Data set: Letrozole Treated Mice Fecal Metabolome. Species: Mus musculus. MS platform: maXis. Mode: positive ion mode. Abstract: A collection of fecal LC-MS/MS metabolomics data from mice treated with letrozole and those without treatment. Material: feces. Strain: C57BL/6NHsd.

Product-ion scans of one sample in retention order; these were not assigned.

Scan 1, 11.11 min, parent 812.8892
mz,intensity
115.0712,31
117.0872,97
157.1185,40
159.1373,26
175.1293,100
233.1734,75
291.2144,44
337.0998,24
621.4133,23
737.5004,21

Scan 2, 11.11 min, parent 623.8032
mz,intensity
117.0863,73
157.1192,40
175.1292,95
233.1724,67
291.2156,57
389.2531,89
447.2911,100
505.3338,96
563.3814,38
621.4172,73

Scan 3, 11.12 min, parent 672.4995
mz,intensity
115.0701,57
117.0872,100
157.1221,41
175.1300,64
233.1710,87
419.2579,27
447.2927,37
505.3323,46
563.3802,37
651.4302,35

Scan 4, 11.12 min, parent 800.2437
mz,intensity
115.0707,26
117.0876,62
157.1216,42
175.1301,62
233.1725,100
291.2133,48
563.3744,26
621.4196,25
795.5509,26
797.8814,24

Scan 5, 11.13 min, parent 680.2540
mz,intensity
337.1019,47
338.1087,9
365.1331,100
366.1376,21
367.1400,3
677.4548,4
677.7921,9
678.1240,4

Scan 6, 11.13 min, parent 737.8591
mz,intensity
115.0701,24
117.0869,62
157.1181,26
175.1298,100
176.1356,18
186.1195,17
233.1718,47
291.2133,29
389.2496,20
447.2906,17

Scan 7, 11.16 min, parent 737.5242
mz,intensity
115.0710,24
117.0857,55
157.1192,52
175.1291,100
215.1401,19
233.1718,72
291.2165,19
389.2560,25
621.4191,22
679.4570,23

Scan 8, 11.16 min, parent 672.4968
mz,intensity
115.0708,36
117.0864,88
157.1160,46
175.1320,97
233.1712,100
291.2158,54
389.2465,31
419.2622,49
447.2898,33
563.3724,39

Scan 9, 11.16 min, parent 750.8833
mz,intensity
115.0716,29
117.0863,55
157.1173,45
173.0955,14
175.1304,66
197.1104,16
233.1710,100
273.1828,18
291.2102,30
337.1037,23

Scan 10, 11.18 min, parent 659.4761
mz,intensity
115.0708,54
117.0873,68
157.1186,38
175.1290,100
233.1718,51
291.2142,50
467.3059,30
491.3164,41
505.3304,37
549.3570,33

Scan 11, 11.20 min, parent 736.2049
mz,intensity
99.0756,34
115.0734,25
117.0868,59
157.1192,42
159.1330,25
175.1296,100
226.9496,30
233.1691,83
291.2176,22
621.4163,22

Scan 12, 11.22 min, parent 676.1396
mz,intensity
117.0867,8
157.1192,5
175.1316,8
186.1227,5
233.1727,7
337.1030,40
338.1059,4
365.1347,100
366.1365,13
593.3864,4

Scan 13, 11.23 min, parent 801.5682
mz,intensity
117.0873,97
157.1173,36
175.1282,100
233.1735,74
291.2148,45
447.2927,37
563.3765,31
679.4625,44
737.5005,37
795.5437,35

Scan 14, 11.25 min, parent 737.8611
mz,intensity
99.0756,31
115.0715,46
117.0870,78
157.1192,35
175.1303,100
233.1707,85
234.1754,23
291.2138,23
447.2986,32
505.3291,23

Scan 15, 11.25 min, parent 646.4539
mz,intensity
117.0884,13
175.1296,32
233.1698,14
291.2169,17
337.1019,100
389.2529,10
447.2920,18
505.3352,17
563.3802,11
621.4106,10

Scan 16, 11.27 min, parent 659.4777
mz,intensity
117.0863,100
157.1179,49
175.1307,94
186.1202,40
233.1724,84
291.2162,47
447.2919,39
491.3208,36
505.3358,37
607.3987,41

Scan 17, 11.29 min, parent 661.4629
mz,intensity
117.0867,100
157.1195,44
175.1296,72
186.1210,43
233.1710,85
389.2528,50
433.2739,44
447.2923,55
563.3746,50
621.4183,49

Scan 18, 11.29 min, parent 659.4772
mz,intensity
115.0706,49
117.0879,100
157.1195,61
175.1302,81
233.1728,83
447.2894,45
491.3202,39
505.3310,45
563.3748,49
621.4162,42

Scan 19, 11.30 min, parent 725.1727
mz,intensity
115.0699,34
117.0868,100
157.1195,46
175.1302,67
215.1466,23
233.1732,78
291.2128,42
439.2736,36
505.3315,22
723.4761,23

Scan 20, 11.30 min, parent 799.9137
mz,intensity
115.0721,35
117.0881,75
157.1176,55
175.1297,100
233.1731,85
291.2141,68
389.2513,48
447.3040,38
505.3360,51
795.5368,35

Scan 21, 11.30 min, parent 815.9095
mz,intensity
99.0752,18
101.0938,24
115.0711,29
117.0879,80
133.0818,18
157.1205,32
159.1347,26
175.1291,100
233.1716,57
291.2177,19

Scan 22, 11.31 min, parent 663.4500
mz,intensity
117.0872,31
175.1304,56
233.1720,50
291.2155,26
389.2577,41
433.2732,33
505.3316,42
549.3649,26
621.4140,27
663.4545,100

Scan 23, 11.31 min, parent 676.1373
mz,intensity
117.0866,6
233.1722,4
337.1025,44
338.1057,5
365.1331,100
366.1361,11
505.3295,3

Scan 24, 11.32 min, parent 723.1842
mz,intensity
99.0755,37
115.0710,50
117.0858,100
157.1187,40
175.1290,86
215.1572,31
233.1722,97
235.1582,26
447.2899,31
679.4492,26

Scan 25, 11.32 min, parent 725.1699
mz,intensity
117.0871,57
157.1167,60
175.1302,100
215.1527,27
233.1705,81
291.2122,46
389.2466,31
405.2411,28
447.2953,34
463.2846,27

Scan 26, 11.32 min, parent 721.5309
mz,intensity
99.0767,20
115.0731,26
117.0862,100
157.1205,36
159.1335,20
175.1276,65
206.1336,16
233.1725,62
291.2153,26
449.2649,17

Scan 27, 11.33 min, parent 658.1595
mz,intensity
117.0862,100
175.1293,78
233.1718,95
389.2504,44
433.2738,50
447.2909,76
505.3316,76
549.3566,44
563.3702,44
621.4167,58

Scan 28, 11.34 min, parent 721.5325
mz,intensity
99.0755,26
115.0714,38
117.0863,100
157.1197,35
175.1295,89
206.1334,24
233.1734,80
291.2163,46
447.2879,30
679.4532,25

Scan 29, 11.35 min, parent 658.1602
mz,intensity
117.0857,100
157.1176,43
175.1304,85
233.1705,86
433.2738,39
447.2899,49
491.3155,50
505.3327,36
549.3561,36
621.4147,61

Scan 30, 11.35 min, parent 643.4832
mz,intensity
115.0727,57
117.0873,82
175.1299,100
233.1727,81
291.2141,65
389.2502,75
447.2928,94
505.3348,86
563.3793,85
621.4183,51

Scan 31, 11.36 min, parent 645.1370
mz,intensity
117.0874,100
157.1187,75
175.1296,91
186.1196,39
233.1727,76
389.2545,49
447.2944,85
505.3323,74
563.3767,52
621.4224,67

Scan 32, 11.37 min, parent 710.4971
mz,intensity
117.0859,16
157.1189,9
175.1299,10
233.1736,10
291.2136,4
337.1014,6
365.1355,100
366.1385,34
367.1439,5
447.2995,5

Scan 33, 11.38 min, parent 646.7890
mz,intensity
117.0874,18
157.1172,11
175.1300,16
233.1725,13
337.1033,100
389.2513,19
447.2934,18
505.3325,19
563.3777,17
621.4184,15

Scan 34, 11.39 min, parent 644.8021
mz,intensity
117.0872,73
157.1200,36
175.1306,55
186.1208,36
233.1736,84
389.2498,57
447.2967,100
505.3296,57
563.3778,61
621.4161,45

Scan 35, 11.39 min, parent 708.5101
mz,intensity
115.0710,5
117.0863,6
157.1186,7
175.1300,11
233.1719,13
291.2122,4
365.1342,100
366.1375,30
367.1404,5
447.2922,4

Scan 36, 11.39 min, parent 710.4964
mz,intensity
115.0717,5
117.0855,7
157.1189,6
175.1302,18
233.1726,12
244.1606,5
365.1352,100
366.1400,32
367.1412,8
679.4650,5

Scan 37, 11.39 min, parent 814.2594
mz,intensity
99.0758,24
117.0871,67
133.0816,22
157.1199,53
175.1297,100
233.1710,96
235.1519,21
283.1693,20
291.2183,38
349.2598,21

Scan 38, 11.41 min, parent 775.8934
mz,intensity
99.0747,20
117.0870,58
157.1178,44
175.1299,100
179.1188,22
226.9504,24
233.1715,61
244.1640,29
291.2109,23
433.2823,25

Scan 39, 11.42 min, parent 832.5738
mz,intensity
87.0390,22
115.0731,25
117.0873,54
157.1198,57
158.1223,22
175.1295,52
176.1313,22
233.1731,100
830.5967,22
832.5682,24

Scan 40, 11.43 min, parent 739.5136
mz,intensity
115.0703,42
117.0878,100
157.1196,72
175.1309,87
186.1198,33
233.1735,94
447.2946,41
505.3345,32
621.4135,32
737.5003,44

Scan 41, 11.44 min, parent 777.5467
mz,intensity
117.0863,34
157.1185,42
175.1302,100
219.1551,18
226.9495,23
233.1724,49
291.2169,26
447.2910,22
774.8621,17
775.5270,24

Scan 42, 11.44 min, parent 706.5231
mz,intensity
115.0714,7
117.0875,12
133.0824,5
157.1181,6
175.1302,14
226.9498,4
233.1720,16
291.2168,5
365.1341,100
366.1375,21

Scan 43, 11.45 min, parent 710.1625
mz,intensity
115.0713,7
117.0858,14
157.1200,7
175.1306,18
233.1720,21
365.1351,100
366.1371,31
505.3340,6
521.3312,6
637.4080,7

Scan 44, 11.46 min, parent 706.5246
mz,intensity
115.0714,8
117.0872,14
157.1189,8
175.1293,15
233.1734,17
291.2181,5
365.1350,100
366.1366,25
447.2867,4
549.3617,4

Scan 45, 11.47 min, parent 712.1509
mz,intensity
117.0870,32
157.1174,35
175.1299,75
233.1725,57
365.1339,45
366.1366,46
447.2944,36
505.3318,39
695.4568,30
712.1576,100

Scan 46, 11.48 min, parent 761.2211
mz,intensity
117.0882,58
157.1188,58
175.1286,100
233.1735,62
291.2171,30
380.2466,27
389.2531,34
445.2314,67
621.4200,32
737.4958,31

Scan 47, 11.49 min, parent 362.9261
mz,intensity
90.9710,11
105.0291,100
105.0932,9
106.0317,7
124.0826,6
158.9738,6
163.0728,49
164.0749,14
305.1374,5
360.1996,6

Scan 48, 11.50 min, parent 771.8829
mz,intensity
99.0756,30
115.0730,34
117.0869,75
157.1184,26
175.1297,100
226.9521,25
233.1730,90
244.1593,21
291.2174,27
362.9236,25

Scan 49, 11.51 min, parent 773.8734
mz,intensity
87.0379,22
115.0704,46
117.0884,58
157.1195,60
175.1281,100
226.9497,64
233.1727,85
255.1577,25
491.3217,29
737.5185,24

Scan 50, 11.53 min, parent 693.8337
mz,intensity
117.0862,68
157.1189,43
175.1308,83
233.1717,100
244.1594,34
263.1848,30
477.3028,37
535.3428,30
621.4141,42
651.4277,37

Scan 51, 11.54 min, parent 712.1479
mz,intensity
117.0869,43
157.1192,40
175.1304,58
233.1728,40
365.1330,62
366.1412,37
389.2491,43
405.2464,35
505.3343,52
712.1458,100

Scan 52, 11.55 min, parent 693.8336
mz,intensity
115.0725,30
117.0868,60
157.1189,41
175.1293,99
186.1202,28
233.1716,100
447.2931,36
593.3903,35
651.4308,28
679.4590,26

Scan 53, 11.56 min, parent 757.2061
mz,intensity
99.0765,39
115.0696,60
117.0871,91
157.1177,34
175.1274,49
233.1709,100
291.2218,24
337.1060,25
445.2307,40
755.4976,24

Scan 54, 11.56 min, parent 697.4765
mz,intensity
99.0764,29
117.0876,47
157.1198,32
175.1297,54
186.1224,31
361.2188,37
419.2590,41
447.2903,27
563.3741,35
697.4711,100

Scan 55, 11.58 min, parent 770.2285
mz,intensity
99.0767,35
115.0711,33
117.0862,100
157.1179,49
175.1310,73
176.1328,14
205.1385,15
233.1715,49
337.1020,20
419.2664,22

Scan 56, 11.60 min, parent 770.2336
mz,intensity
115.0710,28
117.0861,74
133.0830,19
157.1201,45
175.1304,100
215.1431,19
226.9499,22
233.1704,74
291.2156,33
337.1003,21

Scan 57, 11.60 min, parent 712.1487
mz,intensity
117.0877,40
175.1297,55
215.1441,30
233.1727,35
244.1648,27
365.1339,53
366.1371,40
367.1411,31
447.2897,29
712.1507,100

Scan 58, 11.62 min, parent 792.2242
mz,intensity
117.0884,20
157.1193,33
175.1275,40
255.1567,26
333.1841,24
607.3938,30
789.5433,53
789.8600,100
790.1979,73
790.5531,36

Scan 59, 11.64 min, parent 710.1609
mz,intensity
115.0705,6
117.0867,14
157.1172,13
175.1294,10
233.1736,10
291.2148,5
365.1339,100
366.1362,33
505.3348,6
621.4128,5

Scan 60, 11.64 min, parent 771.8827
mz,intensity
99.0764,24
115.0686,34
117.0868,100
157.1201,65
175.1303,63
197.1143,20
233.1707,62
291.2118,36
563.3776,21
679.4481,23

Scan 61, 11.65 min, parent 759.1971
mz,intensity
99.0749,48
115.0696,50
117.0865,100
157.1208,96
175.1306,99
233.1720,67
244.1632,46
291.2139,55
445.2292,57
447.2872,47

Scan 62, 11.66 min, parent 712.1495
mz,intensity
117.0875,70
175.1281,42
233.1730,43
291.2123,46
337.1017,65
365.1345,50
366.1405,61
367.1337,51
679.4655,37
712.1445,100

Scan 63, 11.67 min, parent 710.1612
mz,intensity
117.0862,11
157.1176,6
175.1268,9
233.1736,8
365.1343,100
366.1373,23
367.1400,6
389.2486,7
447.2804,5
563.3718,5

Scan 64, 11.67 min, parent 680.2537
mz,intensity
337.1019,48
338.1056,11
365.1337,100
366.1371,23
367.1395,3

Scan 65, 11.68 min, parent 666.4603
mz,intensity
117.0859,100
157.1181,34
175.1302,90
226.9499,61
233.1726,56
337.1038,36
438.2846,51
505.3317,50
563.3733,56
621.4144,36

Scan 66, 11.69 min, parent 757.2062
mz,intensity
115.0715,18
117.0874,58
157.1196,32
175.1301,100
233.1709,62
244.1642,18
291.2170,22
505.3328,23
563.3701,21
621.4166,19

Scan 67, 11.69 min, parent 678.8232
mz,intensity
175.1300,4
233.1708,3
337.1018,53
338.1056,7
365.1334,100
366.1370,17

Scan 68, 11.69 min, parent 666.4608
mz,intensity
117.0872,88
175.1301,100
216.9162,32
226.9470,90
233.1721,86
351.1216,32
447.2970,58
505.3342,60
563.3698,67
621.4143,75

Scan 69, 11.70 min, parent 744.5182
mz,intensity
115.0726,18
157.1184,19
175.1285,100
226.9495,21
233.1711,60
291.2128,21
362.9274,21
449.2730,19
468.3036,20
709.4680,18

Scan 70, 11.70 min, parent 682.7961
mz,intensity
117.0860,6
175.1283,4
337.1018,49
338.1055,19
365.1321,100
366.1370,38
367.1429,7
505.3244,3
682.7964,9

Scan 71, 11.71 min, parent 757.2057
mz,intensity
99.0755,57
115.0704,58
117.0861,86
157.1198,59
175.1284,100
186.1232,26
233.1718,68
291.2139,27
445.2288,32
505.3409,33

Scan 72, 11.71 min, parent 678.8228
mz,intensity
175.1290,3
233.1727,4
337.1024,43
338.1035,7
365.1334,100
366.1374,18

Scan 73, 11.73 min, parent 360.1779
mz,intensity
105.0286,100
105.0961,5
106.0319,12
163.0732,50
164.0717,4

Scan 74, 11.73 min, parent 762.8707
mz,intensity
117.0874,99
157.1195,48
175.1281,79
186.1211,70
233.1707,66
389.2519,47
447.2893,44
737.5016,58
760.5089,100
760.8491,46

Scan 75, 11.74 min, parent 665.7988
mz,intensity
115.0709,69
117.0870,76
157.1181,57
175.1296,100
226.9469,79
233.1689,88
273.1849,55
389.2408,68
438.2855,54
447.2892,81

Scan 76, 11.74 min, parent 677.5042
mz,intensity
117.0869,4
175.1311,5
233.1721,3
337.1016,48
338.1043,7
365.1334,100
366.1347,18

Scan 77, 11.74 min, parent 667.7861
mz,intensity
117.0869,65
157.1208,57
175.1286,85
226.9473,55
233.1704,50
447.2915,41
467.3025,43
563.3775,38
621.4258,38
667.7879,100

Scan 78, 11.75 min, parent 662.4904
mz,intensity
115.0732,26
117.0866,38
157.1199,32
175.1291,100
186.1234,26
233.1718,40
291.2177,20
447.2907,32
505.3315,35
621.4167,32

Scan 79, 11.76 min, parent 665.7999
mz,intensity
117.0872,100
175.1297,59
233.1708,65
291.2109,39
371.2366,36
389.2501,53
447.2883,61
505.3344,68
563.3707,61
621.4136,41

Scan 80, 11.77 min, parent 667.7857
mz,intensity
115.0724,24
117.0868,43
157.1191,24
175.1308,30
233.1720,32
389.2551,19
447.2936,40
505.3358,25
621.4158,27
667.7866,100

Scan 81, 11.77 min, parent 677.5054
mz,intensity
117.0860,6
175.1305,7
226.9482,3
233.1702,5
337.1025,52
338.1057,7
365.1340,100
366.1365,17

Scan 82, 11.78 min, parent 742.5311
mz,intensity
108.0812,17
115.0695,25
117.0869,74
157.1205,68
175.1284,100
226.9460,21
233.1729,69
291.2129,27
679.4532,17
681.4446,21

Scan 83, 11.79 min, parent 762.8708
mz,intensity
117.0864,96
175.1294,69
233.1733,55
291.2126,43
447.2875,43
505.3318,59
737.4978,44
760.1754,67
760.5080,100
760.8418,69

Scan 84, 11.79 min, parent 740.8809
mz,intensity
115.0699,28
117.0873,97
157.1206,37
175.1299,99
215.1560,24
226.9479,24
233.1718,100
244.1582,27
291.2132,30
449.2704,26

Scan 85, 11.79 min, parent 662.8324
mz,intensity
117.0864,58
175.1286,86
233.1720,100
291.2125,50
389.2495,98
409.2661,51
447.2937,75
505.3349,63
563.3708,49
621.4209,66

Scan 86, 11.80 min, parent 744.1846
mz,intensity
115.0714,26
117.0881,100
157.1195,68
175.1309,77
186.1226,30
226.9482,30
233.1723,87
291.2144,44
447.2914,26
679.4590,29

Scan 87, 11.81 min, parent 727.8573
mz,intensity
115.0694,26
117.0879,47
133.0832,26
157.1186,27
159.1334,19
175.1293,100
186.1191,20
233.1760,77
291.2145,30
331.2260,23

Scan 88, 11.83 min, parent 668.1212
mz,intensity
117.0862,65
175.1290,38
233.1754,48
389.2516,59
409.2685,45
438.2906,42
447.2928,46
505.3342,55
621.4116,70
668.1224,100

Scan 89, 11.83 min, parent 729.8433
mz,intensity
115.0727,43
116.0742,32
117.0874,100
157.1177,47
175.1284,77
209.1301,33
233.1711,79
291.2142,58
389.2561,55
405.2476,60

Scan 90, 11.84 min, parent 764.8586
mz,intensity
115.0721,55
117.0859,67
157.1139,55
175.1297,100
233.1709,69
389.2525,64
438.2807,72
621.4102,52
737.5051,54
761.5129,55

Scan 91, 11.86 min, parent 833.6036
mz,intensity
99.0754,20
115.0704,28
117.0863,100
133.0830,31
157.1160,44
159.1335,21
175.1304,70
215.1574,22
233.1762,28
291.2132,26

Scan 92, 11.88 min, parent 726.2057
mz,intensity
117.0875,100
157.1195,90
173.1108,34
175.1297,85
215.1638,33
226.9536,33
233.1712,100
388.2400,34
621.4118,42
695.4493,33

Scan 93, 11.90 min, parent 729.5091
mz,intensity
117.0863,56
157.1185,49
175.1302,71
233.1730,100
244.1673,38
447.2898,29
505.3277,31
579.3660,43
637.4084,32
679.4665,32

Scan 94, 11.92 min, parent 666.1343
mz,intensity
117.0870,86
175.1300,74
186.1200,74
233.1708,78
389.2462,76
409.2653,50
447.2906,100
505.3348,59
563.3742,70
621.4173,70

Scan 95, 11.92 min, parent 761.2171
mz,intensity
115.0721,42
117.0873,47
157.1180,61
175.1290,79
233.1728,100
273.1837,41
447.2903,63
505.3290,60
525.3428,42
737.5029,45

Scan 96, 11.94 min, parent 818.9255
mz,intensity
99.0774,24
115.0710,37
117.0865,95
157.1182,82
175.1295,72
217.1765,17
233.1722,100
291.2121,28
349.2553,20
815.7151,23

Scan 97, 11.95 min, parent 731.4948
mz,intensity
99.0770,22
117.0849,31
157.1186,31
175.1308,66
233.1708,48
291.2129,26
447.2901,29
463.2921,25
679.4545,28
731.4937,100

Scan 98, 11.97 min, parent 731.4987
mz,intensity
117.0887,31
175.1304,91
233.1725,48
255.1579,32
409.2700,28
417.2664,29
447.2939,32
475.2978,32
679.4587,29
731.4979,100

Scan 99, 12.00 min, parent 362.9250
mz,intensity
105.0288,100
106.0358,6
158.9644,7
161.0140,6
163.0714,51
164.0774,12
243.0864,8
272.1464,5
307.1608,5
325.2548,5

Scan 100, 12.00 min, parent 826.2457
mz,intensity
115.0704,41
117.0877,71
157.1207,53
175.1304,74
233.1730,75
822.9061,24
823.5558,44
823.8839,100
824.2217,32
824.5535,30
